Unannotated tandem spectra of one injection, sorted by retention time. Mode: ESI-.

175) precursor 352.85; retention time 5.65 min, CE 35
strong (>30%): 262.90
medium (5-30%): 309.04 264.89 218.85
weak (<5%): 280.85 190.94 335.17

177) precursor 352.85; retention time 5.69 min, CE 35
strong (>30%): 262.82
medium (5-30%): 308.83 264.91 218.99 307.02 190.94
weak (<5%): 234.94

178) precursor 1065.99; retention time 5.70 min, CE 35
strong (>30%): 905.96
medium (5-30%): 805.98 1046.14 1065.75 981.58 906.59 1029.64
weak (<5%): 1019.56

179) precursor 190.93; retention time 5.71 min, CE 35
strong (>30%): 146.89

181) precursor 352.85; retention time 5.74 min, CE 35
strong (>30%): 262.82
medium (5-30%): 308.93 264.99 218.91 190.85
weak (<5%): 306.80 263.52 146.81

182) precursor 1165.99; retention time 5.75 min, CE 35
strong (>30%): 1006.18
medium (5-30%): 906.02 470.24 1097.48

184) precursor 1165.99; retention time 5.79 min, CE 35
strong (>30%): 1006.29 1005.68 906.37

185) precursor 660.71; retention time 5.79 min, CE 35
strong (>30%): 352.85 218.50
medium (5-30%): 628.48 570.17 614.82

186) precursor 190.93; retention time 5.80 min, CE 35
strong (>30%): 146.92

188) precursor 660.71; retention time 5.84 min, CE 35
strong (>30%): 352.86 570.86
medium (5-30%): 616.69 262.84 637.95 645.71 598.48 218.85 415.35 469.72 614.68 572.77 632.22 401.52 651.29
weak (<5%): 553.66

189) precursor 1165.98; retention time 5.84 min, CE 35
strong (>30%): 1006.12
medium (5-30%): 1098.48
weak (<5%): 342.06 786.02 906.14

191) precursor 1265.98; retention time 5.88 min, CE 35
strong (>30%): 1105.82 1006.09 1265.83 1203.37 1209.16
medium (5-30%): 868.74

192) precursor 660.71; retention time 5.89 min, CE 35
strong (>30%): 352.82
medium (5-30%): 570.84 600.72 637.27 642.04 642.88 614.13 498.62 614.84 599.72 218.87 660.60
weak (<5%): 262.76 308.90 264.90 560.04

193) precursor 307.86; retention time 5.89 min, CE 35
strong (>30%): 263.87
medium (5-30%): 260.87 262.31
weak (<5%): 184.00 239.77

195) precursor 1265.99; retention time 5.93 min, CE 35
strong (>30%): 1260.32 1006.09 1105.88 905.92

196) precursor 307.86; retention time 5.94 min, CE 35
strong (>30%): 263.86
medium (5-30%): 261.95 289.97 217.87
weak (<5%): 206.76 245.79 250.86 279.90 261.10

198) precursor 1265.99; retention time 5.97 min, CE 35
strong (>30%): 1106.16
medium (5-30%): 1006.28 1181.30

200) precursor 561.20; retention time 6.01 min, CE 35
strong (>30%): 551.37 549.54 538.14 514.85 543.57
medium (5-30%): 499.82 470.78 472.00 528.69 486.96 413.23 357.93

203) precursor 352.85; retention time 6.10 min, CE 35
strong (>30%): 262.86
medium (5-30%): 308.79 264.85 307.05 218.87
weak (<5%): 334.86 190.95 340.92

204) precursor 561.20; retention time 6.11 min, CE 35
strong (>30%): 542.72 537.68 514.63 538.48 517.62
medium (5-30%): 471.05 415.04 446.74 512.63 479.51 495.01

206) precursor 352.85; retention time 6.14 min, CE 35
strong (>30%): 262.92
medium (5-30%): 264.87 306.84 190.94 308.81 218.95
weak (<5%): 335.00 280.60 289.03

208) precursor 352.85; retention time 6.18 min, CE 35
strong (>30%): 262.84
medium (5-30%): 264.87 308.95 306.99 218.77 163.04 343.86 190.93
weak (<5%): 280.90 334.98 234.91 206.90

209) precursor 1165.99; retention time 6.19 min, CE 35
strong (>30%): 1006.21
weak (<5%): 906.15

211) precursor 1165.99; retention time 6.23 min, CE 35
strong (>30%): 1005.93
medium (5-30%): 1134.77 906.03

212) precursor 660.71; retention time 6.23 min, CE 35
strong (>30%): 570.59 262.91

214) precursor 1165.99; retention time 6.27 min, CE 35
strong (>30%): 1006.00 905.99
medium (5-30%): 1119.50 1146.38 1013.73

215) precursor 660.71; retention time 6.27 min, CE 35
strong (>30%): 352.91 637.45 614.56 570.78
medium (5-30%): 638.39 526.69 630.30 592.69 651.14
weak (<5%): 456.52 218.99 262.77 616.70 280.90

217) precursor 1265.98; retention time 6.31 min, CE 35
strong (>30%): 1105.95
medium (5-30%): 1005.98 1266.07 623.78 1206.39

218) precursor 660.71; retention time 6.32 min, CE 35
strong (>30%): 352.87
medium (5-30%): 637.51 262.84 614.72 234.94 612.78 570.74
weak (<5%): 613.85 514.97 218.87 264.97 642.94

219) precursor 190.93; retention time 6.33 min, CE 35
strong (>30%): 146.87

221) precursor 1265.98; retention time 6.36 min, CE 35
strong (>30%): 1105.94
medium (5-30%): 824.17 1006.12 638.51 905.90

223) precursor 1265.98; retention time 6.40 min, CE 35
strong (>30%): 1106.14 1005.90
medium (5-30%): 1197.14 1247.02

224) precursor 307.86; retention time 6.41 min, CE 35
strong (>30%): 263.81
medium (5-30%): 261.98 289.91 289.12 260.99
weak (<5%): 220.02 177.87 239.94 216.82

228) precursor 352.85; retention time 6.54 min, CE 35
strong (>30%): 262.78
medium (5-30%): 308.91 264.94 306.96 146.91
weak (<5%): 190.84 334.96 280.93 163.06 314.41 335.94

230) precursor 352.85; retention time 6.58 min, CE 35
strong (>30%): 262.87
medium (5-30%): 308.94 264.88 306.95
weak (<5%): 335.14 219.03 190.89 323.14 280.74

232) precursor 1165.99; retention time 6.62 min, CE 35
strong (>30%): 1006.11
medium (5-30%): 1119.42 1121.23
weak (<5%): 1053.88 806.13

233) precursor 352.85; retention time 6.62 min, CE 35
strong (>30%): 262.85
medium (5-30%): 309.06 264.80 218.90 334.98 306.96
weak (<5%): 190.91 308.35

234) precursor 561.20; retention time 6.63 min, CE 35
strong (>30%): 515.09 372.15 543.93 538.46
medium (5-30%): 516.61 471.89

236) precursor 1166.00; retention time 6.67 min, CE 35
strong (>30%): 1005.97
medium (5-30%): 1148.31
weak (<5%): 604.03

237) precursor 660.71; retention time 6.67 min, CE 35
strong (>30%): 352.93
medium (5-30%): 628.14 570.92 531.12 613.32 218.90 617.63 626.32 638.41 614.85 262.97
weak (<5%): 597.11 614.02

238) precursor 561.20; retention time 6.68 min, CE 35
strong (>30%): 538.59 540.76 542.77
medium (5-30%): 560.98 455.73 530.72 515.92 517.52 543.70 551.80 498.89 519.39 514.90 522.81 477.07 529.92 370.29 403.01

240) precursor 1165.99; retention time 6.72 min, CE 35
strong (>30%): 1006.01
medium (5-30%): 1118.74 1078.29
weak (<5%): 1060.46 906.14

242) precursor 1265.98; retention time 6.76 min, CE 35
strong (>30%): 1105.74
medium (5-30%): 1266.14 1219.56 1245.79 1165.40

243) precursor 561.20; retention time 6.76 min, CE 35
strong (>30%): 516.19 539.01 518.11 529.60 514.65 538.33
medium (5-30%): 543.66 552.06 546.29 492.97 443.00 490.19 542.90

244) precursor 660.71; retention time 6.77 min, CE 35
strong (>30%): 352.97
medium (5-30%): 615.05 572.80 514.74 262.87 642.87 569.73 622.17 648.40 237.11 592.81
weak (<5%): 570.93

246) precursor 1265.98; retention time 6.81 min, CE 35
strong (>30%): 1105.89 1006.29 1219.59
medium (5-30%): 1265.99 1119.71

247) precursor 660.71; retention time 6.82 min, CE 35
strong (>30%): 352.86 660.74
medium (5-30%): 605.95 262.96 614.74 512.98 642.39 570.73 580.98

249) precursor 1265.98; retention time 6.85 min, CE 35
strong (>30%): 1105.99
medium (5-30%): 1219.27
weak (<5%): 1246.06

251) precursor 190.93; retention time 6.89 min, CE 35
strong (>30%): 146.92

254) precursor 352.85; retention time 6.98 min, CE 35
strong (>30%): 262.88
medium (5-30%): 308.97 307.05 264.96 235.02 335.08 280.20
weak (<5%): 218.94

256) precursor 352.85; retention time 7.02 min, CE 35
strong (>30%): 262.84
medium (5-30%): 264.83 219.05
weak (<5%): 260.99 309.01 190.96 306.99 223.94 331.40

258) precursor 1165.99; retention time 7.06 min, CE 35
strong (>30%): 1006.03
medium (5-30%): 906.06 805.98

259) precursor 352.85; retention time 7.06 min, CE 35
strong (>30%): 262.92
medium (5-30%): 218.78 309.14 264.87 307.06
weak (<5%): 280.72 190.81 311.08

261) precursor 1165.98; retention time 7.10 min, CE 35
strong (>30%): 1006.15 1142.29
medium (5-30%): 1097.44 906.15
weak (<5%): 1119.56

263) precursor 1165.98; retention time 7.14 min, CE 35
strong (>30%): 1006.09
medium (5-30%): 1126.92
weak (<5%): 805.78

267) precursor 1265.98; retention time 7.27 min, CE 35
strong (>30%): 1106.06

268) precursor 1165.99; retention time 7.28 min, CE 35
strong (>30%): 1005.96
medium (5-30%): 1147.80
weak (<5%): 1119.35

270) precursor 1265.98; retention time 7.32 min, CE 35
strong (>30%): 1106.12 621.08
medium (5-30%): 1221.62

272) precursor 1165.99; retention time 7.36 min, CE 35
strong (>30%): 1006.10

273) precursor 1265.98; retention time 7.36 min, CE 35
strong (>30%): 1105.95 1202.33
medium (5-30%): 1006.15 1246.09

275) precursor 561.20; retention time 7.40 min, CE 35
strong (>30%): 537.58 538.29 470.90
medium (5-30%): 543.73 539.41 516.87 486.73 542.56 406.69 518.22 496.84 513.75 515.07 516.07 547.61

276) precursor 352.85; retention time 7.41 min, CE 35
strong (>30%): 262.89
medium (5-30%): 308.99 306.94 264.75 218.75 273.17
weak (<5%): 338.48 326.76 335.13 305.96

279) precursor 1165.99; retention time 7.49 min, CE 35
strong (>30%): 1005.99
medium (5-30%): 1119.65 724.13 905.96

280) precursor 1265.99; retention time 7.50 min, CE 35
strong (>30%): 1106.00

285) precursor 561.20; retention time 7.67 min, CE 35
strong (>30%): 514.90 538.45 543.65 542.61 414.90 531.70 552.27 539.46 471.82
medium (5-30%): 530.54 516.91 496.73 460.96 517.77 533.11 546.80 515.91

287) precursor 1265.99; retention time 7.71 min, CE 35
strong (>30%): 1106.01
medium (5-30%): 935.61 1246.18 1005.83
weak (<5%): 544.13

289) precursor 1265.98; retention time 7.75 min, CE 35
strong (>30%): 1105.98
medium (5-30%): 1266.24 1172.97 1006.32

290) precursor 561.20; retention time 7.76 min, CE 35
strong (>30%): 551.88 538.74
medium (5-30%): 542.89 537.97 546.87 492.77 497.98 544.06 528.88 514.92 519.50 534.30
weak (<5%): 525.02 469.15 414.81 487.94 515.84

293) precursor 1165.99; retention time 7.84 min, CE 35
strong (>30%): 1005.95
medium (5-30%): 1091.84

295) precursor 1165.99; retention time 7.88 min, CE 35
strong (>30%): 1005.98
medium (5-30%): 1139.23 1142.40
weak (<5%): 1146.02 1003.76

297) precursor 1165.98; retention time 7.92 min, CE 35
strong (>30%): 1006.03
medium (5-30%): 1137.78

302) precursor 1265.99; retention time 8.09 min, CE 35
strong (>30%): 1106.13
medium (5-30%): 1005.96 906.15

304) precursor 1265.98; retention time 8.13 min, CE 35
strong (>30%): 1106.05
weak (<5%): 1189.78

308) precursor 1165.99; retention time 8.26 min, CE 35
strong (>30%): 1006.22 1120.92
medium (5-30%): 1087.59 1074.51

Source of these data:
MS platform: LTQ-FT (Thermo Fisher Scientific)
Run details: a blank or control run
Dataset: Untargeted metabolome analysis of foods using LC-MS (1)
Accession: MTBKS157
